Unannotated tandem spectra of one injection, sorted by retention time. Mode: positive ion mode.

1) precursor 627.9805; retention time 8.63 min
115.0783 37
117.0926 100
175.1371 63
313.2050 32
331.2167 35
389.2597 86
447.3002 71
505.3446 58
563.3881 64
621.4319 40

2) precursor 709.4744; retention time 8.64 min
323.0918 12
365.1451 23
366.1456 8
367.1200 5
401.2953 13
445.3223 8
707.4291 7
707.4960 4
707.9312 4
709.4773 100

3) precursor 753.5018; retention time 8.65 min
323.0939 3
367.1183 6
383.2865 3
401.2984 6
445.3229 8
446.3241 3
489.3482 4
507.2756 3
751.5246 3
753.5031 100

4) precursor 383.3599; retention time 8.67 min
109.1038 100
110.1061 10
381.1337 7
381.3378 14

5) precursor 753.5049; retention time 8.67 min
323.0955 4
339.2571 2
367.1204 6
383.2831 2
401.2940 8
445.3212 8
489.3514 2
751.4949 2
751.5458 2
753.5026 100

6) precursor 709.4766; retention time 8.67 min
323.0926 8
339.2591 3
365.1438 23
366.1465 5
401.2932 13
445.3214 5
706.4935 3
707.4901 4
707.9315 3
709.4750 100

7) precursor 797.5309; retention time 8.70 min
184.0771 5
323.0915 4
367.1215 5
401.2965 3
445.3227 8
446.3280 2
489.3469 4
507.2758 2
795.5546 2
797.5296 100

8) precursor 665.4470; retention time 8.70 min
279.0659 5
323.0929 10
357.2685 13
358.2719 4
401.2924 11
437.2324 5
663.4028 7
663.4764 6
663.9030 8
665.4486 100

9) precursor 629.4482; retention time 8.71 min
97.0666 12
115.0779 100
116.0813 12
117.0925 10
173.1191 10
311.1904 23
329.2009 11
387.2433 17
445.2895 16
503.3251 12

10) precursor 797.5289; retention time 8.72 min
184.0766 6
323.0935 5
367.1196 5
383.2833 3
401.2942 7
445.3224 7
489.3500 4
507.2844 2
795.5677 2
797.5284 100

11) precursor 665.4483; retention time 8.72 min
279.0645 5
313.2403 4
323.0932 8
357.2662 19
401.2976 10
437.2364 3
663.4052 6
663.4718 4
663.9158 4
665.4493 100

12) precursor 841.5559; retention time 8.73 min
323.0953 4
357.2635 1
367.1184 4
401.2966 4
411.1489 2
445.3235 6
489.3482 4
821.5865 2
839.5837 1
841.5560 100

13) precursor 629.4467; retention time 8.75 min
115.0781 100
117.0943 12
311.1893 23
387.2426 22
445.2866 18
503.3258 13
626.4138 23
626.8820 13
626.9247 18
627.3879 12

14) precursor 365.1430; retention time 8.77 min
95.0869 4
107.0880 4
131.0881 5
133.1027 9
145.1033 10
149.0270 7
159.1211 14
199.1517 4
243.1069 7
365.1427 100

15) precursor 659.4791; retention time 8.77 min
117.0935 100
157.1259 20
175.1356 42
233.1803 34
313.2061 17
389.2598 30
447.3033 35
505.3418 23
563.3860 20
643.4698 20

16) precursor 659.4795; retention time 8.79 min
117.0935 100
157.1070 23
175.1365 79
233.1796 27
313.2057 31
389.2565 50
447.3018 40
505.3437 29
563.3898 38
621.4314 27

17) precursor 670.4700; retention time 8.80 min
117.0942 3
175.1349 2
186.1307 2
233.1805 2
389.2598 2
447.3035 3
505.3451 2
563.3887 2
667.4554 3
670.4702 100

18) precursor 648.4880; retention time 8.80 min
87.0460 10
99.0832 6
108.0878 11
117.0942 17
157.1251 9
175.1387 12
233.1794 7
337.1121 100
338.1135 12

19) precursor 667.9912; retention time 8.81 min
117.0940 14
175.1366 15
233.1779 7
357.2672 18
389.2598 10
401.2928 8
447.3027 8
505.3442 7
665.4500 100
666.4512 41

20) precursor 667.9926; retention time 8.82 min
117.0940 19
175.1358 15
186.1288 9
279.0661 9
357.2698 20
389.2582 12
447.2984 13
621.4278 10
665.4488 100
666.4551 41

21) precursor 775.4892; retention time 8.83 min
125.0022 2
133.0876 3
141.1697 2
184.0812 2
273.2495 2
275.0977 2
337.1119 1
635.3906 2
773.5372 2
775.4877 100

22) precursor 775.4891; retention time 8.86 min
133.0882 3
141.1667 1
169.0285 2
177.1146 1
184.0775 2
273.2520 1
337.1121 2
773.4026 2
773.5367 2
775.4868 100

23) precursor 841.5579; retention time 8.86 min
184.0795 2
323.0931 4
339.2574 2
367.1173 4
368.1232 2
401.2918 4
411.1444 2
445.3198 5
489.3519 3
841.5563 100

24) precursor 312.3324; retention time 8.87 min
88.0780 14
105.0359 12
149.0628 39
310.3211 3
312.3330 100

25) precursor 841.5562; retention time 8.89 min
184.0754 2
323.0931 3
367.1187 4
401.2960 3
411.1480 2
445.3195 5
446.3255 2
489.3480 3
839.5779 2
841.5565 100

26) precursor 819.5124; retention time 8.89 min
85.1045 1
125.0045 1
133.0868 3
141.1665 2
169.0287 1
184.0782 2
273.2489 1
415.2519 2
423.3171 1
819.5112 100

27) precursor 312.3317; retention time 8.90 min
88.0768 10
105.0357 41
149.0630 82
150.0642 4
312.3322 100

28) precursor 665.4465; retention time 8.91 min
115.0783 11
279.0685 6
313.2412 7
323.0904 4
357.2668 18
401.2977 6
447.3052 4
505.3485 4
663.4680 8
665.4481 100

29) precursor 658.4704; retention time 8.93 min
99.0830 15
115.0770 100
116.0800 14
173.1205 15
175.1358 15
311.1887 14
387.2403 29
445.2845 19
503.3209 14
655.4468 21

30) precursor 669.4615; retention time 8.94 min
115.0774 7
117.0939 2
357.2616 2
358.2687 3
563.3882 2
666.4483 22
666.7625 2
667.0993 3
667.4511 7
669.4605 100

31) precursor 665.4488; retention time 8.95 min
115.0774 7
279.0625 6
295.2329 5
313.2413 6
357.2681 16
358.2699 4
393.2075 4
401.2934 4
663.4623 6
665.4484 100

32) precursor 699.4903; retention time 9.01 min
117.0937 5
175.1356 2
233.1792 2
389.2567 3
447.2993 3
505.3435 3
563.3853 3
621.4280 3
679.4758 2
699.4896 100

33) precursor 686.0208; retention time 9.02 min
117.0933 100
157.1259 35
175.1356 63
233.1787 37
389.2561 53
447.2997 74
505.3420 51
563.3862 44
621.4294 46
679.4733 28

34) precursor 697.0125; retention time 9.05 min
117.0936 100
175.1361 96
186.1280 37
233.1788 56
389.2557 78
447.3003 64
505.3434 65
563.3834 62
621.4309 44
679.4649 37

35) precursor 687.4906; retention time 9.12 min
115.0778 100
117.0931 24
157.1243 14
175.1361 17
311.1902 15
387.2408 29
445.2833 24
503.3287 14
684.4707 20
684.9650 17

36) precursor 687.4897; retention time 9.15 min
115.0778 59
117.0937 13
311.1873 13
387.2388 14
445.2875 19
684.4647 100
684.9661 81
685.3282 23
685.4690 41
685.8304 20

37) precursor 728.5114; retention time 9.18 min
117.0925 4
175.1360 4
447.3022 4
505.3414 4
724.9812 9
725.4952 12
725.8459 9
726.1815 6
726.5074 4
728.5106 100

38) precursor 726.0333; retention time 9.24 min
117.0932 100
157.1066 45
175.1357 73
389.2566 82
447.3002 90
505.3430 85
563.3849 69
621.4312 44
679.4682 58
724.4836 97

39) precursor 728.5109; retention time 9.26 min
117.0928 4
389.2570 4
447.3005 4
505.3438 4
621.4279 2
679.4731 2
725.5084 4
725.8470 5
726.1761 4
728.5110 100

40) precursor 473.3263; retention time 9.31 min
249.0714 25
305.1357 52
306.1400 11
361.1996 100
362.2019 23
417.2618 23
418.2656 6

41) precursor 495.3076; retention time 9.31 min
209.0359 1
336.8024 2
337.1080 2
381.8050 2
493.2828 1
495.3080 100

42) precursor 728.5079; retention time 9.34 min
115.0782 5
447.2975 5
570.4796 7
725.5102 50
725.8437 60
726.1776 48
726.5074 24
726.8501 8
726.9976 5
728.5082 100

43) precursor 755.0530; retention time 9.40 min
117.0928 100
175.1358 91
233.1783 56
389.2583 94
447.3000 89
505.3415 70
563.3854 87
621.4269 78
679.4709 61
753.5012 66

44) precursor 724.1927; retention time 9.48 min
117.0928 47
175.1353 44
438.2932 50
447.2993 46
467.3180 49
496.3375 48
505.3406 48
679.4706 49
720.9955 100
721.4964 54

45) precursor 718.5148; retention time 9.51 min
117.0926 81
380.2565 53
409.2739 84
438.2947 83
447.2997 100
467.3160 77
496.3393 65
505.3412 82
525.3588 59
679.4747 53

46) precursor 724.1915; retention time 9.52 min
117.0930 100
175.1353 72
389.2582 74
438.2947 99
447.3039 82
467.3171 82
496.3372 99
505.3463 77
720.9946 94
721.5039 86

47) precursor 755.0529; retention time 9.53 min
115.0771 100
117.0923 76
175.1360 98
184.0755 54
387.2420 56
389.2573 68
447.2971 79
505.3435 84
621.4240 59
679.4721 52

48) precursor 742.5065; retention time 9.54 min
87.0448 6
115.0774 14
117.0924 5
157.1235 5
175.1347 5
445.2853 7
447.2977 5
505.3440 5
563.3843 5
742.5061 100

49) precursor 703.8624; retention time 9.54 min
99.0806 9
108.0885 10
115.0774 9
117.0930 47
157.1264 9
175.1359 26
365.1402 100
366.1455 14
701.4466 14
701.5268 38

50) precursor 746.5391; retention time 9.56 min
115.0768 12
184.0772 5
387.2428 5
742.5113 11
743.0072 100
743.5086 67
744.0103 27
744.5120 17
745.0059 9

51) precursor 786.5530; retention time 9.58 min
117.0930 5
175.1359 4
184.0767 5
389.2593 3
447.2982 5
505.3420 3
563.3844 4
621.4249 3
679.4691 3
786.5527 100

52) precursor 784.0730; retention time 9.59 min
117.0928 89
175.1358 100
184.0762 65
186.1272 72
233.1783 60
389.2566 66
447.2995 90
505.3397 78
563.3848 58
679.4684 61

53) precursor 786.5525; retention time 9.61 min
117.0931 4
175.1355 3
186.1270 3
389.2581 3
447.2991 4
505.3417 4
563.3840 4
621.4286 4
679.4676 3
786.5516 100

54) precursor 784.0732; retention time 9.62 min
117.0928 99
175.1350 92
186.1266 64
389.2563 79
447.3002 100
505.3404 92
563.3853 85
621.4263 80
679.4685 78
737.5125 59

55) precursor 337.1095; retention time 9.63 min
86.0635 3
97.1032 3
107.0875 3
142.1257 3
149.1341 4
335.1904 7
337.1101 100

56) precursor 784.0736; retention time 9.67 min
117.0929 97
175.1353 89
233.1785 60
389.2565 86
447.2997 100
505.3405 92
563.3835 96
621.4250 90
679.4714 71
737.5127 67

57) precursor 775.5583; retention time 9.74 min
115.0772 18
117.0926 15
389.2541 11
447.2979 12
505.3406 10
679.4692 9
771.5278 23
772.0299 100
772.5287 62
773.0320 30

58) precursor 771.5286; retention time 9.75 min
87.0453 6
115.0772 7
117.0923 5
175.1356 4
389.2574 4
447.2984 4
505.3391 6
621.4275 4
679.4647 4
771.5270 100

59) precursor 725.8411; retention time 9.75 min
117.0927 7
175.1361 6
389.2555 6
409.2749 7
438.2947 6
447.2981 7
467.3141 8
496.3375 7
505.3396 6
725.8420 100

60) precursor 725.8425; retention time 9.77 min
389.2557 5
409.2742 6
438.2921 7
447.2970 6
505.3399 6
525.3594 5
563.3839 5
679.4652 6
723.4809 6
725.8422 100

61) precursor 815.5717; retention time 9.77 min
117.0921 4
157.1067 3
175.1353 4
389.2574 4
447.2981 5
505.3410 4
563.3828 5
621.4277 4
634.5866 4
815.5721 100

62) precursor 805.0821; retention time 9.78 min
117.0924 100
175.1360 64
233.1774 58
389.2565 73
447.2971 67
505.3392 69
563.3831 61
802.8967 66
803.2332 81
803.5691 66

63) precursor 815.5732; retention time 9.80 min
117.0922 3
175.1359 3
186.1264 3
389.2568 4
447.2982 4
505.3427 4
563.3846 4
621.4263 4
679.4673 3
815.5715 100

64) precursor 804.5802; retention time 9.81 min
115.0771 43
117.0926 100
175.1356 82
233.1774 49
389.2567 69
447.2981 83
505.3420 66
563.3829 63
621.4253 61
679.4676 52

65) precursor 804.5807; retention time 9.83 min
117.0929 100
157.1243 47
175.1357 84
233.1779 48
389.2556 67
447.2982 82
505.3405 69
563.3826 61
621.4249 62
679.4680 49

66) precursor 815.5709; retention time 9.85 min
117.0924 4
175.1353 3
389.2555 4
447.2990 5
505.3406 5
563.3828 5
621.4255 4
679.4686 4
737.5097 3
815.5714 100

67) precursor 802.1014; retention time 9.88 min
117.0927 100
175.1352 72
389.2550 71
447.2980 83
505.3417 63
563.3834 67
621.4257 61
679.4684 57
737.5107 53
800.5481 60

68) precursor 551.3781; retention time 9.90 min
174.0747 13
175.0737 12
203.0924 17
204.0953 9
247.0486 14
249.0642 18
251.0650 9
447.2989 10
505.3441 10
551.3779 100

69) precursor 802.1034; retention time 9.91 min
115.0770 35
117.0928 57
175.1348 46
389.2556 40
447.2980 56
505.3406 43
563.3832 42
621.4255 42
679.4674 34
800.5473 100

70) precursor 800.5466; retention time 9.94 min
115.0769 12
117.0927 18
175.1352 14
389.2565 12
447.2971 12
505.3394 13
563.3856 11
621.4265 10
737.5080 10
800.5478 100

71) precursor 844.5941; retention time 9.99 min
117.0920 5
175.1352 4
186.1261 4
389.2544 5
447.2979 7
505.3412 5
563.3827 6
621.4253 6
679.4673 5
844.5930 100

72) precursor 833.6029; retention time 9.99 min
117.0925 100
175.1358 83
233.1783 51
389.2557 62
447.2975 77
505.3401 56
563.3840 61
621.4228 58
679.4688 58
737.5112 47

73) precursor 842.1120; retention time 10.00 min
117.0927 96
157.1240 60
175.1353 88
389.2560 75
447.2987 100
505.3411 84
563.3802 93
621.4261 91
679.4695 79
795.5514 68

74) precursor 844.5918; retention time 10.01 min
117.0928 4
175.1349 4
186.1267 4
389.2545 4
447.2981 5
505.3402 5
563.3829 5
621.4247 6
679.4692 5
844.5922 100

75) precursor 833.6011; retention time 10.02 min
117.0925 100
157.1242 48
175.1351 87
233.1782 54
389.2569 65
447.2983 69
505.3400 57
563.3828 58
621.4241 70
679.4664 56

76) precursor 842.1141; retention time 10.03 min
117.0927 100
175.1352 96
186.1268 66
389.2558 70
447.2975 92
505.3407 87
563.3818 91
621.4244 92
679.4672 79
737.5104 76

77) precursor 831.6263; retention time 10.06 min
117.0926 100
175.1351 72
233.1777 50
389.2558 66
447.2975 79
505.3393 70
563.3823 66
621.4242 63
679.4657 63
737.5096 48

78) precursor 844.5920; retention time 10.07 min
117.0922 3
175.1355 3
389.2561 4
447.2979 5
505.3394 5
563.3824 5
621.4257 5
679.4661 5
737.5092 4
844.5917 100

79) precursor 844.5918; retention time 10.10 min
117.0925 4
175.1351 3
389.2552 4
447.2971 5
505.3398 5
563.3817 5
621.4236 5
679.4663 5
737.5089 4
844.5915 100

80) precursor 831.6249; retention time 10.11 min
117.0924 60
175.1351 50
389.2566 45
447.2975 50
505.3403 46
563.3818 38
621.4233 42
679.4670 40
829.5671 100
830.0693 92

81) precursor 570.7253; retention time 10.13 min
155.0804 7
174.0735 12
203.0969 12
232.1148 8
249.0639 13
261.1375 8
307.1066 7
447.2974 7
563.3829 8
570.7257 100

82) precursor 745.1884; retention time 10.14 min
117.0919 7
409.2741 7
438.2924 12
447.3007 8
467.3126 8
496.3331 7
505.3411 7
525.3541 7
737.5096 7
745.1884 100

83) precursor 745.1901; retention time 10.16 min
117.0929 7
409.2702 7
438.2939 9
447.2993 6
467.3146 11
496.3339 10
505.3406 6
679.4682 6
737.5086 8
745.1874 100

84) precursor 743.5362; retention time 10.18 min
117.0930 97
175.1355 68
389.2560 79
409.2692 84
438.2945 100
447.2998 98
467.3128 78
496.3373 99
621.4235 81
679.4656 67

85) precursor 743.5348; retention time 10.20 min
117.0924 100
175.1353 65
389.2532 66
409.2692 78
438.2925 75
447.2970 61
467.3144 94
496.3345 91
621.4248 66
737.5090 74

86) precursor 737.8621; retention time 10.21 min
117.0927 83
175.1347 62
389.2525 71
409.2699 86
438.2916 93
447.2979 100
467.3156 84
496.3341 88
505.3385 79
679.4633 55

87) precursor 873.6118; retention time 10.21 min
117.0923 6
175.1347 5
389.2550 4
447.2984 8
505.3388 6
563.3823 6
621.4247 6
679.4647 5
737.5089 5
873.6133 100

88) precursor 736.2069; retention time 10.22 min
117.0923 100
175.1350 70
380.2512 57
409.2716 71
438.2939 95
447.2958 80
467.3154 85
496.3343 73
505.3387 70
525.3539 57

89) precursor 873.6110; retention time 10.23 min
117.0928 5
186.1258 5
389.2546 5
447.2958 6
505.3409 6
563.3810 7
621.4247 7
679.4635 5
737.5094 5
873.6114 100

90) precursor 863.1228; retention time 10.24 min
115.0768 67
117.0920 100
157.1236 62
175.1342 98
233.1767 63
389.2550 64
447.2973 78
505.3386 70
563.3806 67
621.4238 67

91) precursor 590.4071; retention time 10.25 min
174.0739 17
175.0728 11
203.0945 12
204.0942 7
232.1172 7
249.0631 8
261.1383 10
447.2983 10
505.3389 8
590.4070 100

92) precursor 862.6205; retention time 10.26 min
115.0767 44
117.0924 100
157.1239 45
175.1351 82
233.1774 52
389.2542 44
447.2976 60
505.3380 52
621.4221 54
679.4670 45

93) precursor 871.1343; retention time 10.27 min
117.0923 100
157.1238 66
175.1347 90
389.2554 67
447.2973 91
505.3388 80
563.3816 85
621.4233 85
679.4660 85
737.5088 69

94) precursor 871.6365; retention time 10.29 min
117.0924 100
175.1351 81
233.1768 68
389.2541 67
447.2968 88
505.3401 93
563.3814 92
621.4244 88
679.4672 86
737.5082 77

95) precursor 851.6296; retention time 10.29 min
87.0448 36
99.0816 28
108.0870 75
115.0765 47
117.0926 100
137.1084 32
157.1245 45
166.1306 16
175.1344 86
233.1770 51

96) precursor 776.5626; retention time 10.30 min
117.0916 7
127.1132 22
155.1457 12
327.2566 48
328.2598 7
355.2875 100
356.2922 19

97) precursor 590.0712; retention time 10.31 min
155.0795 4
174.0734 9
203.0968 5
232.1177 6
249.0635 6
307.1076 4
447.2976 7
505.3348 5
563.3826 5
590.0720 100

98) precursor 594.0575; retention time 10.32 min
174.0736 21
203.0947 17
232.1154 14
249.0649 21
505.3386 14
563.3807 15
590.4050 36
590.7410 100
591.0752 46
591.4089 14

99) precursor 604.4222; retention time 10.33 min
89.0620 5
133.0867 5
144.0788 3
166.0916 1
174.0755 2
177.1147 4
203.0959 2
365.1394 1
569.3113 2
604.4238 100

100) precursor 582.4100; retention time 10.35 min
89.0618 4
117.0930 4
133.0885 4
144.0791 4
177.1138 4
380.2475 3
389.2546 3
447.2964 5
505.3402 3
582.4097 100

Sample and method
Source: Homo sapiens
Instrument: maXis
Preparation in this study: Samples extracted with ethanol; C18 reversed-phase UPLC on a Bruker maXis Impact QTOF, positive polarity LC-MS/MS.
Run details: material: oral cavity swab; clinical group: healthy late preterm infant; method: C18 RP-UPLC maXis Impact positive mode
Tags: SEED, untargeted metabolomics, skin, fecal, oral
